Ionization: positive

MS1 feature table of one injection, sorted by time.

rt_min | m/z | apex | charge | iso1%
11.65 | 211.443 | 5.3e0 | - | -
11.65 | 221.088 | 4.1e0 | - | -
11.67 | 101.075 | 1.5e1 | - | -
11.67 | 103.969 | 1.1e1 | - | -
11.67 | 235.178 | 6.7e0 | - | -
11.67 | 102.018 | 5.1e0 | - | -
11.68 | 286.926 | 6.1e0 | - | -
11.68 | 106.522 | 5.1e0 | - | -
11.70 | 161.982 | 1.0e1 | - | -
11.70 | 155.982 | 4.1e0 | - | -
11.72 | 119.964 | 1.6e1 | - | -
11.72 | 114.974 | 1.3e1 | - | -
11.72 | 189.939 | 1.3e1 | - | -
11.72 | 159.977 | 7.5e0 | - | -
11.73 | 100.967 | 1.8e1 | - | -
11.73 | 297.099 | 1.5e1 | - | -
11.73 | 153.137 | 7.1e0 | - | -
11.73 | 102.096 | 6.1e0 | - | -
11.73 | 248.876 | 5.1e0 | - | -
11.73 | 246.891 | 5.1e0 | - | -
11.75 | 185.935 | 1.5e1 | - | -
11.75 | 274.912 | 6.1e0 | - | -
11.77 | 189.939 | 1.3e1 | - | -
11.77 | 252.869 | 1.2e1 | - | -
11.77 | 125.974 | 1.0e1 | - | -
11.77 | 102.014 | 6.4e0 | - | -
11.77 | 112.518 | 6.1e0 | - | -
11.77 | 100.855 | 4.1e0 | - | -
11.78 | 114.969 | 1.6e1 | - | -
11.78 | 128.036 | 6.1e0 | - | -
11.78 | 100.325 | 6.1e0 | - | -
11.80 | 147.949 | 2.1e1 | - | -
11.80 | 124.971 | 1.0e1 | - | -
11.82 | 293.895 | 1.2e1 | - | -
11.82 | 183.937 | 7.1e0 | - | -
11.85 | 100.185 | 7.1e0 | - | -
11.87 | 108.520 | 1.6e1 | - | -
11.87 | 267.914 | 9.6e0 | - | -
11.87 | 128.959 | 8.1e0 | - | -
11.89 | 140.960 | 2.1e1 | - | -
11.89 | 101.079 | 2.1e1 | - | -
11.92 | 113.020 | 1.1e1 | - | -
11.92 | 109.519 | 9.1e0 | - | -
11.92 | 189.935 | 8.1e0 | - | -
11.92 | 221.096 | 3.0e0 | - | -
11.94 | 282.294 | 1.9e1 | - | -
11.94 | 149.028 | 9.1e0 | - | -
11.94 | 183.975 | 6.1e0 | - | -
11.95 | 109.971 | 1.0e1 | - | -
11.97 | 102.093 | 1.0e1 | - | -
11.97 | 135.936 | 6.1e0 | - | -
11.99 | 108.971 | 8.1e0 | - | -
11.99 | 109.515 | 5.1e0 | - | -
11.99 | 101.103 | 3.7e0 | - | -
12.01 | 616.498 | 1.5e1 | - | -
12.01 | 103.965 | 7.1e0 | - | -
12.01 | 106.909 | 4.1e0 | - | -
12.02 | 111.524 | 1.8e1 | - | -
12.02 | 250.881 | 1.3e1 | - | -
12.02 | 159.973 | 7.5e0 | - | -
12.02 | 185.997 | 6.1e0 | - | -
12.04 | 128.956 | 7.4e0 | - | -
12.06 | 454.387 | 1.2e1 | - | -
12.06 | 498.426 | 1.1e1 | - | -
12.06 | 542.451 | 9.1e0 | - | -
12.06 | 121.964 | 5.1e0 | - | -
12.07 | 187.932 | 1.8e1 | - | -
12.07 | 183.931 | 9.0e0 | - | -
12.09 | 396.344 | 1.8e1 | - | -
12.11 | 100.964 | 2.1e1 | - | -
12.11 | 181.934 | 9.1e0 | - | -
12.12 | 184.937 | 1.9e1 | - | -
12.12 | 313.916 | 7.1e0 | - | -
12.14 | 102.512 | 1.4e1 | - | -
12.14 | 297.096 | 1.4e1 | - | -
12.14 | 149.943 | 1.4e1 | - | -
12.14 | 183.979 | 5.1e0 | - | -
12.16 | 250.874 | 1.2e1 | - | -
12.16 | 102.015 | 7.3e0 | - | -
12.18 | 186.932 | 1.1e1 | - | -
12.18 | 128.037 | 7.4e0 | - | -
12.19 | 125.971 | 1.2e1 | - | -
12.19 | 156.996 | 1.1e1 | - | -
12.19 | 113.020 | 9.9e0 | - | -
12.19 | 110.982 | 8.5e0 | - | -
12.19 | 188.989 | 5.1e0 | - | -
12.23 | 135.978 | 2.1e1 | - | -
12.23 | 255.247 | 6.1e0 | - | -
12.24 | 241.896 | 2.3e1 | - | -
12.26 | 245.891 | 2.2e1 | - | -
12.26 | 223.076 | 8.1e0 | - | -
12.26 | 108.911 | 6.0e0 | - | -
12.28 | 484.410 | 1.2e1 | - | -
12.28 | 247.892 | 6.2e0 | - | -
12.29 | 157.000 | 7.1e0 | - | -
12.29 | 201.987 | 5.1e0 | - | -
12.29 | 183.934 | 5.1e0 | - | -
12.31 | 391.308 | 1.3e1 | - | -
12.31 | 102.971 | 8.1e0 | - | -
12.33 | 141.997 | 1.4e1 | - | -
12.33 | 112.523 | 1.4e1 | - | -
12.33 | 389.831 | 8.1e0 | - | -
12.35 | 102.510 | 1.1e1 | - | -
12.35 | 183.964 | 9.3e0 | - | -
12.35 | 153.133 | 8.1e0 | - | -
12.35 | 572.466 | 5.1e0 | - | -
12.35 | 185.996 | 4.1e0 | - | -
12.36 | 108.521 | 1.6e1 | - | -
12.36 | 528.430 | 7.1e0 | - | -
12.38 | 254.869 | 1.0e1 | - | -
12.41 | 184.936 | 1.1e1 | - | -
12.43 | 142.998 | 1.7e1 | - | -
12.43 | 126.975 | 9.1e0 | - | -
12.45 | 185.934 | 1.5e1 | - | -
12.45 | 153.965 | 1.2e1 | - | -
12.45 | 128.961 | 7.1e0 | - | -
12.45 | 335.295 | 6.1e0 | - | -
12.46 | 146.970 | 1.0e1 | - | -
12.52 | 102.965 | 4.1e0 | - | -
12.53 | 293.895 | 1.3e1 | - | -
12.57 | 205.100 | 1.3e1 | - | -
12.58 | 297.098 | 1.3e1 | - | -
12.60 | 371.118 | 1.9e1 | - | -
12.60 | 185.938 | 1.2e1 | - | -
12.60 | 284.923 | 1.1e1 | - | -
12.60 | 481.040 | 8.1e0 | - | -
12.60 | 266.905 | 4.1e0 | - | -
12.62 | 381.101 | 1.9e1 | - | -
12.62 | 119.964 | 1.3e1 | - | -
12.63 | 245.892 | 2.3e1 | - | -
12.63 | 276.068 | 2.2e1 | - | -
12.63 | 252.871 | 1.1e1 | - | -
12.63 | 128.038 | 7.1e0 | - | -
12.65 | 137.970 | 2.1e1 | - | -
12.65 | 140.959 | 2.0e1 | - | -
12.65 | 153.966 | 1.1e1 | - | -
12.65 | 135.934 | 5.1e0 | - | -
12.65 | 109.518 | 4.6e0 | - | -
12.67 | 114.964 | 1.5e1 | - | -
12.67 | 297.090 | 1.4e1 | - | -
12.67 | 189.937 | 9.1e0 | - | -
12.67 | 185.990 | 6.1e0 | - | -
12.69 | 244.900 | 1.1e1 | - | -
12.70 | 100.968 | 2.2e1 | - | -
12.70 | 112.971 | 1.1e1 | - | -
12.70 | 102.016 | 6.1e0 | - | -
12.70 | 100.628 | 4.7e0 | - | -
12.72 | 250.875 | 1.7e1 | - | -
12.72 | 184.931 | 1.1e1 | - | -
12.72 | 108.968 | 8.1e0 | - | -
12.72 | 106.912 | 7.7e0 | - | -
12.72 | 179.000 | 7.1e0 | - | -
12.72 | 108.913 | 7.0e0 | - | -
12.74 | 101.079 | 2.3e1 | - | -
12.74 | 143.001 | 2.0e1 | - | -
12.74 | 147.962 | 1.2e1 | - | -
12.74 | 153.132 | 5.1e0 | - | -
12.75 | 241.891 | 1.7e1 | - | -
12.75 | 491.733 | 3.0e0 | - | -
12.79 | 114.968 | 1.2e1 | - | -
12.79 | 313.924 | 9.1e0 | - | -
12.79 | 116.973 | 9.1e0 | - | -
12.80 | 391.298 | 1.1e1 | - | -
12.82 | 293.897 | 1.1e1 | - | -
12.82 | 556.475 | 6.1e0 | - | -
12.84 | 116.973 | 9.1e0 | - | -
12.86 | 156.998 | 1.1e1 | - | -
12.87 | 118.967 | 5.1e0 | - | -
12.89 | 133.940 | 8.2e0 | - | -
12.91 | 224.002 | 1.7e1 | - | -
12.91 | 149.945 | 1.5e1 | - | -
12.91 | 140.962 | 1.3e1 | - | -
12.91 | 179.082 | 1.1e1 | - | -
12.91 | 295.898 | 9.1e0 | - | -
12.91 | 124.965 | 5.7e0 | - | -
12.92 | 135.980 | 1.3e1 | - | -
12.92 | 102.095 | 8.1e0 | - | -
12.92 | 110.984 | 6.1e0 | - | -
12.94 | 113.022 | 1.0e1 | - | -
12.94 | 110.023 | 6.1e0 | - | -
12.96 | 111.524 | 1.8e1 | - | -
12.96 | 147.948 | 1.4e1 | - | -
12.96 | 284.926 | 1.1e1 | - | -
12.96 | 112.525 | 8.1e0 | - | -
12.96 | 265.910 | 7.1e0 | - | -
12.96 | 186.935 | 6.1e0 | - | -
12.96 | 161.974 | 4.1e0 | - | -
12.97 | 297.098 | 1.2e1 | - | -
12.97 | 244.894 | 1.1e1 | - | -
12.97 | 188.990 | 6.1e0 | - | -
12.97 | 371.330 | 4.1e0 | - | -
12.97 | 288.920 | 4.1e0 | - | -
12.99 | 250.874 | 1.8e1 | - | -
12.99 | 291.896 | 1.2e1 | - | -
12.99 | 286.915 | 7.1e0 | - | -
12.99 | 109.525 | 6.1e0 | - | -
12.99 | 171.163 | 5.1e0 | - | -
13.03 | 124.971 | 8.1e0 | - | -
13.06 | 137.973 | 2.0e1 | - | -
13.06 | 119.962 | 7.1e0 | - | -
13.06 | 105.968 | 4.1e0 | - | -
13.08 | 100.961 | 2.1e1 | - | -
13.08 | 149.033 | 1.1e1 | - | -
13.08 | 102.016 | 6.4e0 | - | -
13.08 | 135.937 | 5.7e0 | - | -
13.08 | 159.985 | 5.1e0 | - | -
13.09 | 241.896 | 2.1e1 | - | -
13.11 | 147.952 | 2.0e1 | - | -
13.11 | 187.935 | 1.1e1 | - | -
13.11 | 102.100 | 8.1e0 | - | -
13.11 | 172.998 | 7.1e0 | - | -
13.13 | 114.961 | 9.1e0 | - | -
13.14 | 245.894 | 2.4e1 | - | -
13.16 | 158.971 | 1.5e1 | - | -
13.16 | 614.517 | 8.1e0 | - | -
13.18 | 111.526 | 2.4e1 | - | -
13.20 | 189.939 | 8.1e0 | - | -
13.21 | 108.912 | 1.1e1 | - | -
13.23 | 102.511 | 1.4e1 | - | -
13.23 | 186.000 | 6.7e0 | - | -
13.23 | 112.523 | 5.1e0 | - | -
13.25 | 283.283 | 9.1e0 | - | -
13.25 | 133.937 | 7.1e0 | - | -
13.25 | 109.519 | 6.1e0 | - | -
13.25 | 221.088 | 3.1e0 | - | -
13.26 | 185.935 | 1.1e1 | - | -
13.26 | 176.960 | 4.1e0 | - | -
13.30 | 149.031 | 1.1e1 | - | -
13.30 | 118.967 | 8.1e0 | - | -
13.30 | 112.519 | 7.1e0 | - | -
13.30 | 281.064 | 6.1e0 | - | -
13.31 | 224.003 | 1.5e1 | - | -
13.31 | 108.916 | 8.1e0 | - | -
13.31 | 484.414 | 5.1e0 | - | -
13.31 | 281.875 | 4.1e0 | - | -
13.33 | 154.978 | 1.1e1 | - | -
13.33 | 119.964 | 9.1e0 | - | -
13.33 | 128.038 | 7.4e0 | - | -
13.35 | 144.976 | 1.3e1 | - | -
13.35 | 153.135 | 1.0e1 | - | -
13.37 | 149.941 | 1.9e1 | - | -
13.37 | 181.932 | 8.1e0 | - | -
13.37 | 106.913 | 7.1e0 | - | -
13.40 | 484.420 | 5.0e0 | - | -
13.42 | 184.932 | 9.6e0 | - | -
13.42 | 440.365 | 8.1e0 | - | -
13.42 | 528.434 | 7.1e0 | - | -
13.43 | 154.976 | 1.0e1 | - | -
13.43 | 272.891 | 8.1e0 | - | -
13.45 | 313.928 | 1.1e1 | - | -
13.45 | 185.998 | 8.1e0 | - | -
13.45 | 172.992 | 7.1e0 | - | -
13.47 | 144.971 | 7.1e0 | - | -
13.48 | 111.528 | 1.9e1 | - | -
13.48 | 102.015 | 4.1e0 | - | -
13.50 | 103.968 | 9.1e0 | - | -
13.50 | 199.179 | 8.1e0 | - | -
13.50 | 118.971 | 5.5e0 | - | -
13.52 | 250.875 | 2.1e1 | - | -
13.52 | 282.288 | 1.6e1 | - | -
13.52 | 391.308 | 1.5e1 | - | -
13.52 | 156.997 | 1.1e1 | - | -
13.52 | 114.967 | 1.1e1 | - | -
13.54 | 570.478 | 1.4e1 | - | -
13.54 | 111.122 | 7.7e0 | - | -
13.55 | 147.945 | 1.7e1 | - | -
13.55 | 248.884 | 9.1e0 | - | -
13.57 | 482.417 | 1.0e1 | - | -
13.60 | 639.319 | 1.0e1 | - | -
13.60 | 186.933 | 7.1e0 | - | -
13.60 | 729.565 | 5.1e0 | - | -
13.62 | 241.893 | 1.5e1 | - | -
13.64 | 102.097 | 1.2e1 | - | -
13.64 | 171.155 | 6.1e0 | - | -
13.65 | 100.961 | 1.4e1 | - | -
13.65 | 215.898 | 4.1e0 | - | -
13.67 | 185.938 | 1.3e1 | - | -
13.67 | 528.438 | 7.1e0 | - | -
13.69 | 252.872 | 1.3e1 | - | -
13.69 | 103.965 | 1.1e1 | - | -
13.71 | 313.920 | 7.1e0 | - | -
13.72 | 106.911 | 5.1e0 | - | -
13.72 | 144.966 | 5.1e0 | - | -
13.74 | 748.604 | 5.1e0 | - | -
13.76 | 672.559 | 1.1e1 | - | -
13.76 | 128.037 | 9.1e0 | - | -
13.77 | 834.653 | 1.7e1 | - | -
13.77 | 183.971 | 1.0e1 | - | -
13.77 | 110.022 | 5.1e0 | - | -
13.79 | 102.513 | 9.1e0 | - | -
13.79 | 748.591 | 8.1e0 | - | -
13.79 | 114.960 | 8.1e0 | - | -
13.82 | 144.991 | 1.3e1 | - | -
13.82 | 512.441 | 1.2e1 | - | -
13.82 | 143.001 | 1.1e1 | - | -
13.84 | 119.967 | 1.2e1 | - | -
13.84 | 791.624 | 1.1e1 | - | -
13.84 | 108.912 | 1.0e1 | - | -
13.84 | 258.906 | 6.1e0 | - | -
13.84 | 283.289 | 6.1e0 | - | -
13.86 | 760.613 | 1.2e1 | - | -
13.86 | 246.889 | 6.0e0 | - | -
13.86 | 154.971 | 6.0e0 | - | -
13.88 | 224.000 | 1.9e1 | - | -
13.88 | 111.522 | 1.6e1 | - | -
13.88 | 284.924 | 1.5e1 | - | -
13.88 | 176.968 | 4.1e0 | - | -
13.89 | 438.396 | 1.6e1 | - | -
13.89 | 181.936 | 7.1e0 | - | -
13.91 | 452.409 | 8.1e0 | - | -
13.91 | 250.876 | 8.1e0 | - | -
13.91 | 487.309 | 8.1e0 | - | -
13.91 | 616.478 | 5.1e0 | - | -
13.91 | 555.500 | 4.1e0 | - | -
13.93 | 137.967 | 1.4e1 | - | -
13.93 | 147.935 | 9.1e0 | - | -
13.93 | 751.555 | 8.1e0 | - | -
13.93 | 319.302 | 4.1e0 | - | -
13.94 | 142.996 | 1.8e1 | - | -
13.94 | 103.966 | 7.1e0 | - | -
13.96 | 391.301 | 1.9e1 | - | -
13.96 | 641.516 | 1.2e1 | - | -
13.99 | 135.980 | 1.9e1 | - | -
13.99 | 112.969 | 1.2e1 | - | -
13.99 | 106.914 | 8.3e0 | - | -
13.99 | 171.155 | 6.2e0 | - | -
14.01 | 597.486 | 1.9e1 | - | -
14.01 | 598.496 | 1.2e1 | - | -
14.01 | 146.961 | 5.1e0 | - | -
14.05 | 245.896 | 2.3e1 | - | -
14.05 | 119.963 | 1.1e1 | - | -
14.05 | 114.966 | 1.0e1 | - | -
14.05 | 616.523 | 7.1e0 | - | -
14.05 | 161.976 | 6.1e0 | - | -
14.06 | 181.937 | 7.1e0 | - | -
14.06 | 133.938 | 6.1e0 | - | -
14.08 | 790.623 | 1.8e1 | - | -
14.08 | 496.444 | 1.6e1 | - | -
14.08 | 465.399 | 1.4e1 | - | -
14.08 | 137.972 | 9.1e0 | - | -
14.08 | 642.513 | 7.1e0 | - | -
14.10 | 465.409 | 1.3e1 | - | -
14.10 | 655.313 | 8.1e0 | - | -
14.11 | 186.993 | 1.9e1 | - | -
14.11 | 553.452 | 1.2e1 | - | -
14.11 | 445.146 | 1.2e1 | - | -
14.11 | 443.345 | 1.2e1 | - | -
14.11 | 112.522 | 1.0e1 | - | -
14.11 | 510.456 | 9.7e0 | - | -
14.11 | 729.571 | 8.1e0 | - | -
14.13 | 186.988 | 2.3e1 | - | -
14.13 | 223.999 | 2.2e1 | - | -
14.13 | 509.440 | 1.1e1 | - | -
14.15 | 111.526 | 2.0e1 | - | -
14.15 | 274.912 | 7.1e0 | - | -
14.15 | 215.900 | 5.1e0 | - | -
14.15 | 364.359 | 5.1e0 | - | -
14.16 | 245.892 | 2.2e1 | - | -
14.16 | 452.416 | 1.6e1 | - | -
14.16 | 100.969 | 1.2e1 | - | -
14.16 | 408.392 | 1.0e1 | - | -
14.16 | 541.472 | 9.1e0 | - | -
14.18 | 540.468 | 1.3e1 | - | -
14.18 | 730.595 | 1.2e1 | - | -
14.18 | 153.133 | 9.9e0 | - | -
14.20 | 241.898 | 1.8e1 | - | -
14.20 | 352.331 | 1.4e1 | - | -
14.20 | 584.495 | 1.3e1 | - | -
14.20 | 313.924 | 1.1e1 | - | -
14.20 | 377.341 | 1.0e1 | - | -
14.20 | 281.065 | 8.1e0 | - | -
14.20 | 252.877 | 8.1e0 | - | -
14.20 | 629.524 | 6.1e0 | - | -
14.22 | 250.877 | 1.2e1 | - | -
14.22 | 453.413 | 3.0e0 | - | -
14.25 | 103.965 | 1.0e1 | - | -
14.25 | 146.991 | 4.1e0 | - | -
14.27 | 108.522 | 1.5e1 | - | -
14.27 | 147.940 | 1.5e1 | - | -
14.27 | 109.517 | 7.1e0 | - | -
14.27 | 394.369 | 6.1e0 | - | -
14.27 | 200.985 | 5.1e0 | - | -
14.28 | 282.296 | 8.1e0 | - | -
14.28 | 170.105 | 5.1e0 | - | -
14.30 | 438.405 | 1.6e1 | - | -
14.30 | 440.380 | 1.4e1 | - | -
14.30 | 790.593 | 1.3e1 | - | -
14.30 | 187.934 | 1.1e1 | - | -
14.30 | 484.394 | 7.1e0 | - | -
14.30 | 161.976 | 4.1e0 | - | -
14.32 | 571.484 | 2.1e1 | - | -
14.32 | 746.612 | 1.9e1 | - | -
14.32 | 628.531 | 1.6e1 | - | -
14.32 | 142.999 | 1.1e1 | - | -
14.32 | 158.972 | 1.1e1 | - | -
14.33 | 137.970 | 9.1e0 | - | -
14.33 | 135.978 | 8.2e0 | - | -
14.35 | 760.609 | 1.6e1 | - | -
14.35 | 224.004 | 1.2e1 | - | -
14.35 | 171.161 | 7.1e0 | - | -
